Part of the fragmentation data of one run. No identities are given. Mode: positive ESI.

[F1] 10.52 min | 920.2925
616.8962 / 5 | 615.8970 / 100 |
614.8937 / 89 | 613.8897 / 37 |
612.8860 / 3 | 611.8776 / 2 |
610.8708 / 2

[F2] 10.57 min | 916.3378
916.3394 / 100 | 913.3939 / 1 |
614.8957 / 2 | 613.8912 / 15 |
612.8864 / 38 | 611.8794 / 42 |
610.8729 / 4

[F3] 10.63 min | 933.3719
933.3674 / 100 | 630.9309 / 1 |
629.9164 / 15 | 628.9106 / 33 |
627.9098 / 2 | 627.8856 / 1 |
613.8872 / 7 | 612.8840 / 14 |
611.8784 / 1

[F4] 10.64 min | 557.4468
557.4444 / 100 | 516.0699 / 8 |
497.2465 / 10 | 497.1489 / 5 |
59.0848 / 3 | 59.0625 / 56

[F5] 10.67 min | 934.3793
934.3772 / 100 | 874.0974 / 1 |
749.3969 / 2 | 629.9180 / 56 |
628.9005 / 8 | 614.8897 / 1 |
613.8917 / 17 | 612.8910 / 4

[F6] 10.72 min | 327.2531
327.2528 / 100 | 266.9883 / 67 |
251.0465 / 3 | 233.0419 / 5 |
224.9771 / 42 | 215.0237 / 4 |
152.0635 / 7 | 127.1120 / 12 |
98.9826 / 4 | 57.0727 / 16

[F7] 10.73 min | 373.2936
356.1213 / 4 | 355.2868 / 31 |
355.0674 / 4 | 327.3168 / 13 |
289.9525 / 16 | 271.9350 / 100 |
263.2375 / 7 | 201.1493 / 13 |
109.0700 / 7 | 98.9752 / 2

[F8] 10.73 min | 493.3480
493.3499 / 55 | 364.1711 / 3 |
349.2461 / 4 | 327.2530 / 7 |
103.1324 / 26 | 102.1283 / 100 |
60.0828 / 2

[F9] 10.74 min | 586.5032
586.5038 / 100 | 569.4224 / 7 |
551.5233 / 10 | 551.4961 / 5 |
453.4105 / 6 | 425.3551 / 21 |
413.2605 / 6 | 355.2921 / 6 |
102.1319 / 6 | 88.1135 / 72

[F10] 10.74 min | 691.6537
674.5869 / 4 | 370.3549 / 100 |
369.3520 / 86 | 243.2122 / 2 |
161.1314 / 2 | 147.1200 / 2

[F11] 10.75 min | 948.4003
948.3935 / 100 | 645.9529 / 9 |
645.9150 / 3 | 644.9452 / 25 |
643.9372 / 24 | 642.9243 / 2 |
613.8901 / 5 | 612.8776 / 8 |
611.8696 / 8 | 610.8699 / 2

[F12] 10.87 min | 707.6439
707.6385 / 100 | 690.7391 / 6 |
690.7095 / 12 | 690.4777 / 24 |
648.5413 / 9 | 610.5331 / 14 |
592.5802 / 8 | 549.4064 / 9 |
256.9648 / 6 | 59.0621 / 54

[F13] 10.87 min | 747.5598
747.5571 / 100 | 379.2149 / 10 |
369.3513 / 28 | 337.2011 / 3 |
319.1950 / 15 | 259.2443 / 2 |
161.1319 / 2 | 149.1304 / 1 |
147.1194 / 2 | 135.1154 / 2

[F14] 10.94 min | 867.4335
580.5383 / 9 | 579.5320 / 100

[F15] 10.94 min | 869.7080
582.5433 / 72 | 581.5400 / 100 |
580.5363 / 56 | 579.5306 / 14

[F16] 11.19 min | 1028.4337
1028.4292 / 100 | 995.1140 / 2 |
903.3611 / 4 | 903.3311 / 5 |
761.0223 / 14 | 636.9448 / 6 |
635.9421 / 61 | 634.9321 / 35 |
633.9212 / 7 | 616.9113 / 2

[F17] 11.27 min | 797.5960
797.5994 / 76 | 755.5901 / 37 |
737.5712 / 71 | 737.4323 / 5 |
737.2543 / 6 | 369.3525 / 100 |
369.2360 / 13 | 368.2468 / 5 |
309.2125 / 9 | 243.2127 / 5

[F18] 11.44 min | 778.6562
778.6584 / 77 | 761.6357 / 29 |
743.6259 / 100 | 731.5958 / 4 |
507.3413 / 4 | 491.3404 / 16 |
489.3235 / 5 | 473.3293 / 13 |
237.0426 / 9 | 221.0470 / 9

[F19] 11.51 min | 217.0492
217.0504 / 13 | 176.0231 / 15 |
175.9879 / 20 | 158.0119 / 85 |
156.9819 / 5 | 133.9769 / 13 |
116.9861 / 6 | 115.9614 / 10 |
98.9765 / 100 | 97.9899 / 8

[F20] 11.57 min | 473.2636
473.2602 / 100 | 454.9173 / 5 |
438.9432 / 5 | 413.2779 / 20 |
413.2684 / 20 | 413.2573 / 20 |
386.8630 / 5 | 334.8551 / 5 |
59.0686 / 7 | 59.0621 / 23

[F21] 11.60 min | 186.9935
186.9948 / 27 | 170.0677 / 4 |
169.9645 / 23 | 145.9629 / 5 |
128.9595 / 5 | 127.9560 / 18 |
123.0857 / 4 | 105.0308 / 7 |
104.9934 / 100 | 79.0572 / 5

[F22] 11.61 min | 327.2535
327.2533 / 100 | 266.9893 / 70 |
251.0489 / 3 | 233.0387 / 3 |
224.9771 / 39 | 215.0240 / 5 |
152.0620 / 2 | 127.1110 / 11 |
98.9857 / 2 | 57.0730 / 8

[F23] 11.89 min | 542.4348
542.4276 / 100 | 525.3975 / 24 |
525.3490 / 19 | 507.3350 / 100 |
495.2994 / 18 | 381.2987 / 13 |
253.0364 / 12 | 243.0161 / 11 |
235.0288 / 8 | 225.0063 / 25

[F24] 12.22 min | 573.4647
412.3495 / 38 | 411.3455 / 14 |
384.3181 / 100 | 383.3159 / 49 |
356.2877 / 25 | 355.2831 / 15 |
328.2555 / 3 | 155.1430 / 6 |
102.1278 / 4 | 59.0628 / 5

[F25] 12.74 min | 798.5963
738.4193 / 3 | 408.3122 / 3 |
391.2836 / 100 | 279.1574 / 10 |
261.1482 / 4 | 167.0328 / 6 |
149.0225 / 18 | 113.1337 / 2

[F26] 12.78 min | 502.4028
502.4076 / 52 | 485.3457 / 16 |
467.4091 / 45 | 355.2843 / 28 |
341.2689 / 67 | 341.2330 / 100 |
327.2530 / 77 | 313.2366 / 16 |
127.1117 / 14 | 88.1131 / 79

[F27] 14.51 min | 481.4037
481.3965 / 100 | 420.9707 / 49 |
413.2651 / 46 | 361.0422 / 11 |
338.9687 / 17 | 275.0119 / 16 |
256.9990 / 24 | 214.9582 / 12 |
89.1161 / 45 | 88.1127 / 84

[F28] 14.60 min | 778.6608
778.6567 / 85 | 761.6302 / 29 |
743.6191 / 100 | 731.5847 / 5 |
491.3406 / 16 | 479.3042 / 4 |
473.3287 / 17 | 461.2935 / 5 |
237.0427 / 8 | 221.0472 / 11

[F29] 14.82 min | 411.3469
411.3454 / 100 | 394.2945 / 21 |
350.9812 / 17 | 350.9300 / 10 |
329.2398 / 26 | 263.0545 / 21 |
221.0056 / 20 | 151.0286 / 15 |
150.0278 / 15 | 88.1136 / 32

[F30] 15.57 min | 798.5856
798.5833 / 13 | 738.4421 / 3 |
738.4070 / 3 | 408.3117 / 3 |
391.2837 / 100 | 279.1589 / 7 |
261.1494 / 4 | 167.0335 / 6 |
149.0231 / 20 | 113.1327 / 2

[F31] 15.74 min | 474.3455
474.3408 / 52 | 439.3771 / 100 |
414.2660 / 22 | 377.3263 / 13 |
355.2826 / 15 | 327.2526 / 39 |
313.2734 / 26 | 313.2356 / 14 |
313.1989 / 31 | 201.1477 / 12

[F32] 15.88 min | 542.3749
542.3748 / 59 | 525.3982 / 33 |
525.3430 / 15 | 507.3349 / 100 |
495.2959 / 17 | 381.3009 / 9 |
253.0393 / 15 | 243.0164 / 14 |
241.0030 / 9 | 225.0077 / 28

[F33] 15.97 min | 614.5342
614.5293 / 100 | 597.3826 / 25 |
579.5337 / 62 | 579.3758 / 33 |
563.3392 / 26 | 453.3969 / 14 |
425.3619 / 13 | 341.3036 / 16 |
281.0143 / 23 | 88.1132 / 64

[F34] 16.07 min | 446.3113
446.3112 / 71 | 411.3471 / 100 |
405.3125 / 20 | 327.2517 / 45 |
285.2415 / 12 | 285.1690 / 41 |
271.1912 / 14 | 257.2108 / 17 |
257.1745 / 27 | 229.1769 / 17

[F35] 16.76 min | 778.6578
778.6584 / 87 | 761.6284 / 30 |
743.6194 / 100 | 731.5814 / 6 |
725.6133 / 5 | 491.3397 / 15 |
489.3225 / 4 | 473.3292 / 14 |
237.0424 / 9 | 221.0477 / 10

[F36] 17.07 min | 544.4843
383.3148 / 67 | 355.2842 / 100 |
327.2532 / 8 | 155.1426 / 6 |
127.1112 / 4

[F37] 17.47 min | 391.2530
279.1593 / 6 | 167.0340 / 12 |
149.0236 / 100 | 113.1326 / 2 |
71.0872 / 3

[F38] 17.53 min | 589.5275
589.5211 / 100 | 529.1331 / 11 |
521.3749 / 7 | 507.3379 / 5 |
485.2889 / 5 | 470.3514 / 9 |
413.2646 / 18 | 384.3289 / 6 |
88.1113 / 5 | 59.0633 / 46

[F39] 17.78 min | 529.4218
529.4208 / 100 | 413.2649 / 6 |
399.0371 / 2 | 381.0304 / 5 |
380.9571 / 2 | 338.9813 / 8 |
317.0341 / 2 | 299.0231 / 2 |
139.1226 / 10 | 59.0629 / 57

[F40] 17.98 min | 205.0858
187.9725 / 38 | 187.1119 / 48 |
170.1154 / 38 | 169.9679 / 56 |
163.9661 / 69 | 145.0072 / 100 |
128.9563 / 46 | 127.9549 / 48 |
103.0059 / 64 | 84.9960 / 51

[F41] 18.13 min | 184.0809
184.0808 / 15 | 161.0703 / 27 |
143.0531 / 34 | 143.0197 / 6 |
142.0372 / 9 | 124.0229 / 47 |
119.0202 / 24 | 111.0013 / 5 |
101.0095 / 100 | 82.9983 / 95

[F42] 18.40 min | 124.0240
124.0240 / 45 | 110.9983 / 16 |
108.0678 / 20 | 107.0776 / 12 |
107.0693 / 16 | 101.0072 / 42 |
82.9977 / 100 | 81.0520 / 24 |
80.0506 / 24 | 64.9289 / 19

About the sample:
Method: positive mode
Run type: pooled QC
Dataset: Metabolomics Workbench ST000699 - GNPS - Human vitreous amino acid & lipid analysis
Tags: Metabolomics Workbench, ST000699, MS analysis
